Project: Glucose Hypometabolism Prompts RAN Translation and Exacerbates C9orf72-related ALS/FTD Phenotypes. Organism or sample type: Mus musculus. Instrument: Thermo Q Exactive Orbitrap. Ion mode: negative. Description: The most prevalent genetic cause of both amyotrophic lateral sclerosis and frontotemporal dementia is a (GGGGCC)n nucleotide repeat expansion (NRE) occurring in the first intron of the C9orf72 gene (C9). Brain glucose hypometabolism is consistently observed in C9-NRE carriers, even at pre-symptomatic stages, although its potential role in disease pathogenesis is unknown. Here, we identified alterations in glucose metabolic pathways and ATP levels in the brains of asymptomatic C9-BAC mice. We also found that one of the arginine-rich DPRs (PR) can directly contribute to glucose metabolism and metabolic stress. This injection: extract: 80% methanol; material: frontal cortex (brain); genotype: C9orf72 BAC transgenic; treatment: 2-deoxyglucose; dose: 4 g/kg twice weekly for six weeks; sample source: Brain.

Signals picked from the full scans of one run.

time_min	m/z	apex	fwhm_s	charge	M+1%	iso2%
10.33	102.029	1.0e5	9	-	-	-
10.33	299.027	9.9e4	22	-	-	-
10.33	396.018	9.7e4	8	-	-	-
10.33	102.053	9.5e4	13	-	-	-
10.33	999.108	9.5e4	9	-	-	-
10.33	874.594	8.3e4	7	-	-	-
10.33	812.586	4.4e4	7	-	-	-
10.35	382.074	8.7e4	6	-	-	-
10.35	145.045	8.4e4	8	-	-	-
10.37	403.555	3.3e5	18	2	35	-
10.37	115.003	3.2e5	19	-	-	-
10.37	187.061	1.2e5	13	-	-	-
10.37	157.050	1.0e5	61	-	-	-
10.37	558.127	8.1e4	6	-	-	-
10.37	115.015	7.2e4	5	-	-	-
10.37	126.040	5.3e4	11	-	-	-
10.39	116.934	2.6e5	31	-	-	-
10.39	415.102	2.6e5	11	1	23	-
10.39	170.046	8.7e4	19	-	-	-
10.39	335.095	7.1e4	15	-	-	-
10.39	281.996	6.7e4	12	-	-	-
10.39	113.048	5.0e4	9	-	-	-
10.41	305.080	1.3e5	9	-	-	-
10.41	290.088	1.2e5	12	-	-	-
10.41	128.074	4.7e4	6	-	-	-
10.41	100.040	4.7e4	70	-	-	-
10.42	206.010	3.0e5	18	-	-	-
10.42	74.025	2.8e5	5	-	-	-
10.42	283.264	1.5e5	100	-	-	-
10.42	393.115	1.0e5	17	-	-	-
10.42	324.016	8.9e4	9	-	-	-
10.42	171.077	4.8e4	37	-	-	-
10.42	334.045	4.7e4	17	-	-	-
10.42	83.025	4.5e4	25	-	-	-
10.42	808.118	4.3e4	9	-	-	-
10.42	295.103	4.1e4	11	-	-	-
10.44	294.993	2.9e5	31	-	-	-
10.44	314.019	1.7e5	18	-	-	-
10.44	149.945	1.1e5	20	-	-	-
10.44	179.035	8.3e4	51	-	-	-
10.44	166.029	7.9e4	10	-	-	-
10.44	164.000	7.6e4	15	-	-	-
10.44	412.072	3.7e4	5	-	-	-
10.44	89.047	3.3e4	6	-	-	-
10.46	123.020	3.7e5	29	-	-	-
10.46	572.079	3.1e5	12	1	16	-
10.46	199.001	2.8e5	12	-	-	-
10.46	364.092	1.2e5	15	-	-	-
10.46	166.975	1.0e5	11	-	-	-
10.46	171.066	9.3e4	36	-	-	-
10.46	167.044	5.6e4	13	-	-	-
10.46	202.035	5.1e4	17	-	-	-
10.46	388.085	5.0e4	8	-	-	-
10.46	157.006	4.6e4	25	-	-	-
10.46	119.039	3.6e4	13	-	-	-
10.46	202.072	3.5e4	20	-	-	-
10.46	180.066	3.4e4	15	-	-	-
10.46	371.974	3.1e4	5	-	-	-
10.46	291.027	2.9e4	7	-	-	-
10.48	254.034	9.9e4	28	-	-	-
10.48	338.092	9.2e4	16	-	-	-
10.48	146.024	9.1e4	56	-	-	-
10.48	610.165	8.5e4	18	-	-	-
10.48	228.088	6.1e4	16	-	-	-
10.48	279.076	6.0e4	13	-	-	-
10.48	125.047	5.1e4	25	-	-	-
10.48	432.129	4.3e4	11	-	-	-
10.48	387.060	3.8e4	16	-	-	-
10.48	141.056	3.5e4	22	-	-	-
10.48	182.997	3.4e4	11	-	-	-
10.50	263.070	3.4e5	10	-	-	-
10.50	315.050	1.4e5	14	-	-	-
10.50	281.099	1.0e5	11	-	-	-
10.50	302.135	1.0e5	11	-	-	-
10.50	96.009	9.9e4	25	-	-	-
10.50	95.025	9.2e4	30	-	-	-
10.50	201.077	6.0e4	24	-	-	-
10.50	300.019	5.2e4	25	-	-	-
10.50	151.026	5.1e4	35	-	-	-
10.50	215.993	4.7e4	8	-	-	-
10.50	401.946	4.2e4	5	-	-	-
10.50	145.086	3.6e4	7	-	-	-
10.50	237.018	3.4e4	11	-	-	-
10.50	126.056	3.3e4	12	-	-	-
10.52	122.025	2.4e5	31	-	-	-
10.52	144.030	1.3e5	37	-	-	-
10.52	173.082	1.1e5	14	-	-	-
10.52	100.004	1.1e5	47	-	-	-
10.52	485.150	6.6e4	17	-	-	-
10.52	116.046	6.5e4	12	-	-	-
10.52	140.986	5.5e4	20	-	-	-
10.52	97.041	4.9e4	27	-	-	-
10.52	367.146	4.9e4	7	-	-	-
10.52	500.125	4.1e4	8	-	-	-
10.52	161.035	3.9e4	13	-	-	-
10.52	188.067	3.8e4	7	-	-	-
10.52	159.102	3.6e4	10	-	-	-
10.52	213.049	3.3e4	6	-	-	-
10.52	129.031	3.3e4	16	-	-	-
10.52	150.002	3.2e4	18	-	-	-
10.54	113.036	4.0e5	12	-	-	-
10.54	375.949	1.7e5	13	-	-	-
10.54	270.101	1.6e5	25	-	-	-
10.54	298.971	1.6e5	12	-	-	-
10.54	184.061	1.1e5	45	-	-	-
10.54	126.905	1.1e5	30	-	-	-
10.54	143.046	1.0e5	17	-	-	-
10.54	264.108	8.6e4	14	-	-	-
10.54	141.019	7.7e4	11	-	-	-
10.54	787.116	6.7e4	11	-	-	-
10.54	186.052	6.2e4	5	-	-	-
10.54	203.869	6.2e4	14	-	-	-
10.54	157.062	5.7e4	22	-	-	-
10.54	207.030	5.5e4	24	-	-	-
10.54	311.067	5.1e4	8	-	-	-
10.54	218.006	3.9e4	20	-	-	-
10.54	333.061	3.9e4	5	-	-	-
10.54	248.059	3.8e4	11	-	-	-
10.54	116.928	3.1e4	12	-	-	-
10.56	323.073	3.2e5	10	1	13	-
10.56	319.027	3.1e5	14	-	-	-
10.56	305.062	2.2e5	10	1	17	-
10.56	321.082	2.0e5	11	1	20	-
10.56	299.969	1.6e5	13	-	-	-
10.56	323.098	1.1e5	11	-	-	-
10.56	277.086	1.0e5	14	-	-	-
10.56	540.053	9.7e4	11	-	-	-
10.56	248.041	8.1e4	13	-	-	-
10.56	226.096	6.9e4	11	-	-	-
10.56	103.957	4.8e4	23	-	-	-
10.56	201.051	4.6e4	13	-	-	-
10.56	320.062	4.3e4	14	-	-	-
10.56	378.097	4.0e4	5	-	-	-
10.56	122.976	3.6e4	11	-	-	-
10.56	265.020	3.6e4	7	-	-	-
10.56	117.075	3.6e4	22	-	-	-
10.56	159.041	3.5e4	14	-	-	-
10.56	132.043	3.4e4	7	-	-	-
10.56	170.082	3.3e4	18	-	-	-
10.56	172.001	3.3e4	10	-	-	-
10.56	372.096	3.0e4	7	-	-	-
10.58	304.070	3.3e5	8	-	-	-
10.58	110.976	2.8e5	8	-	-	-
10.58	283.030	2.7e5	8	-	-	-
10.58	464.107	1.2e5	13	-	-	-
10.58	305.011	1.1e5	10	-	-	-
10.58	140.071	1.1e5	31	-	-	-
10.58	253.031	9.1e4	13	-	-	-
10.58	417.126	8.7e4	8	-	-	-
10.58	75.028	8.4e4	12	-	-	-
10.58	80.965	7.5e4	10	-	-	-
10.58	360.010	7.5e4	10	-	-	-
10.58	144.006	5.9e4	34	-	-	-
10.58	451.205	5.3e4	10	-	-	-
10.58	161.057	5.1e4	20	-	-	-
10.58	356.112	4.6e4	6	-	-	-
10.58	321.046	4.5e4	10	-	-	-
10.58	191.028	3.1e4	6	-	-	-
10.60	367.105	1.2e5	7	-	-	-
10.60	365.035	1.1e5	13	-	-	-
10.60	303.002	8.3e4	8	-	-	-
10.60	242.052	8.2e4	10	-	-	-
10.60	282.033	6.9e4	10	-	-	-
10.60	185.082	6.4e4	28	-	-	-
10.60	370.099	5.8e4	6	-	-	-
10.60	347.025	5.3e4	11	-	-	-
10.60	132.982	4.9e4	13	-	-	-
10.60	266.051	4.3e4	7	-	-	-
10.60	307.102	3.8e4	6	-	-	-
10.60	205.867	3.7e4	18	-	-	-
10.60	132.030	3.6e4	20	-	-	-
10.60	139.040	3.1e4	16	-	-	-
10.62	406.075	4.0e5	7	-	-	-
10.62	353.072	3.9e5	8	1	13	-
10.62	231.098	3.4e5	14	-	-	-
10.62	383.046	3.4e5	16	1	15	-
10.62	361.007	3.0e5	12	1	15	-
10.62	161.045	2.2e5	24	-	-	-
10.62	214.832	1.9e5	19	-	-	-
10.62	235.953	1.8e5	14	-	-	-
10.62	99.006	1.8e5	20	-	-	-
10.62	401.057	1.7e5	14	-	-	-
10.62	212.835	1.7e5	17	-	-	-
10.62	353.021	1.6e5	8	-	-	-
10.62	379.068	1.2e5	11	-	-	-
10.62	394.111	1.1e5	8	-	-	-
10.62	256.049	1.0e5	28	-	-	-
10.62	359.119	9.7e4	6	-	-	-
10.62	339.093	9.3e4	19	-	-	-
10.62	234.033	9.0e4	14	-	-	-
10.62	216.830	8.6e4	13	-	-	-
10.62	173.957	5.9e4	13	-	-	-
10.62	399.114	5.7e4	8	-	-	-
10.62	164.035	4.9e4	53	-	-	-
10.62	155.035	3.6e4	19	-	-	-
10.62	436.133	3.5e4	5	-	-	-
10.62	119.025	3.5e4	20	-	-	-
10.62	399.064	3.3e4	7	-	-	-
10.62	369.067	3.3e4	11	-	-	-
10.62	139.051	3.3e4	14	-	-	-
